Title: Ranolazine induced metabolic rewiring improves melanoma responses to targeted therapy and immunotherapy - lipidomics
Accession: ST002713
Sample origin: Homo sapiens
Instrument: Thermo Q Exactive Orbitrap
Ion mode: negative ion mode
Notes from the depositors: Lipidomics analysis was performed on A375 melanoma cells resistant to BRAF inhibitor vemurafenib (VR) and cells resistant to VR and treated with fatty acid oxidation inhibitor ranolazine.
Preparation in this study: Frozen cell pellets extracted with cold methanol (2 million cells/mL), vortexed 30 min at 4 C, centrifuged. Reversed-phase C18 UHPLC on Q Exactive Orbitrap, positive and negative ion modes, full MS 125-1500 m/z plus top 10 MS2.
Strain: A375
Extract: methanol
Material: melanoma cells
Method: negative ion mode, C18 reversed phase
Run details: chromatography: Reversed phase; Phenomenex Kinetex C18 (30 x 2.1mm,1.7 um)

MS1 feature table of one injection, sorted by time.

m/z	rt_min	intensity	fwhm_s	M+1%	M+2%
260.141	0.15	5.8e3	2	-	-
313.166	0.15	8.7e3	2	-	-
219.114	0.15	7.2e3	3	-	-
165.018	0.15	7.1e3	6	-	-
141.055	0.16	1.1e4	3	-	-
403.270	0.16	7.2e3	3	-	-
576.793	0.31	1.5e5	5	-	-
634.951	0.33	1.6e5	5	-	-
209.004	0.33	1.5e5	5	-	-
552.946	0.33	1.5e5	6	-	-
189.039	0.37	1.6e5	3	-	-
250.843	0.37	9.9e4	4	-	-
168.002	0.38	1.5e5	7	-	-
350.945	0.38	5.8e4	4	-	-
549.953	0.38	5.1e4	3	-	-
298.950	0.38	4.6e4	2	-	-
176.935	0.38	4.5e4	10	-	-
505.989	0.39	1.2e5	12	-	-
256.876	0.39	6.3e4	5	-	-
194.946	0.39	5.4e4	9	-	-
398.982	0.39	4.9e4	10	-	-
179.975	0.40	4.1e4	4	-	-
128.034	0.40	3.8e4	11	-	-
399.980	0.40	3.7e4	11	-	-
160.892	0.41	3.6e4	35	-	-
480.985	0.41	3.5e4	6	-	-
162.892	0.42	5.9e4	34	-	-
354.062	0.42	5.4e4	12	-	-
227.101	0.42	2.2e4	6	-	-
161.893	0.42	2.2e4	27	-	-
164.956	0.43	2.0e4	9	-	-
184.985	0.44	2.2e4	22	-	-
176.009	0.45	1.4e4	4	-	-
148.050	0.45	2.4e4	4	-	-
160.934	0.46	4.0e4	8	-	-
166.993	0.46	2.2e4	124	-	-
221.060	0.47	1.4e4	7	-	-
127.995	0.47	1.6e4	6	-	-
320.063	0.47	1.5e4	5	-	-
194.905	0.48	6.2e4	5	-	-
316.979	0.48	5.0e4	15	-	-
212.927	0.48	2.9e4	8	-	-
144.044	0.49	1.7e4	12	-	-
176.980	0.49	1.7e4	7	-	-
188.865	0.49	1.1e4	3	-	-
662.102	0.49	3.1e4	7	-	-
174.040	0.49	2.6e4	5	-	-
133.013	0.49	2.3e4	7	-	-
177.859	0.49	2.0e4	2	-	-
194.955	0.49	1.9e4	7	-	-
308.099	0.49	1.8e4	5	-	-
186.886	0.49	1.2e4	2	-	-
338.989	0.50	1.2e5	11	-	-
606.075	0.50	9.4e4	5	18	-
135.894	0.50	9.0e4	2	-	-
211.929	0.50	6.5e4	9	-	-
565.048	0.50	5.6e4	9	-	-
210.931	0.50	5.4e4	8	-	-
192.958	0.50	5.1e4	9	-	-
308.073	0.50	4.0e4	7	-	-
180.859	0.50	3.9e4	3	-	-
137.891	0.50	3.2e4	2	-	-
316.117	0.50	3.1e4	8	-	-
174.860	0.50	2.7e4	2	-	-
178.858	0.50	2.6e4	2	-	-
540.054	0.50	2.4e4	7	-	-
163.839	0.50	2.2e4	2	-	-
165.836	0.50	2.1e4	3	-	-
302.052	0.50	1.9e4	5	-	-
147.048	0.50	1.8e4	2	-	-
206.001	0.50	1.8e4	2	-	-
426.036	0.50	1.4e4	3	-	-
189.881	0.50	1.4e4	3	-	-
182.950	0.50	2.5e4	4	-	-
365.267	0.50	1.3e4	8	-	-
213.926	0.51	2.5e4	6	-	-
255.246	0.51	1.2e4	6	-	-
317.977	0.52	5.2e4	28	-	-
400.977	0.52	1.5e4	6	-	-
168.002	0.53	1.5e5	6	-	-
191.128	0.53	9.8e3	4	-	-
189.039	0.54	2.8e4	3	-	-
270.003	0.54	8.5e3	4	-	-
147.019	0.55	8.2e3	8	-	-
200.137	0.55	8.1e3	9	-	-
268.983	0.55	6.9e3	4	-	-
165.055	0.56	9.6e3	8	-	-
313.239	0.56	8.8e3	4	-	-
166.050	0.56	6.5e3	2	-	-
164.020	0.56	1.4e4	12	-	-
255.247	0.56	1.3e4	6	-	-
130.058	0.56	6.8e3	8	-	-
175.087	0.56	6.3e3	9	-	-
468.946	0.57	6.9e3	2	-	-
167.107	0.57	6.9e3	4	-	-
255.222	0.58	1.2e4	5	-	-
131.035	0.58	6.7e3	4	-	-
173.071	0.58	6.4e3	4	-	-
253.108	0.58	6.3e3	3	-	-
142.924	0.58	5.9e3	4	-	-
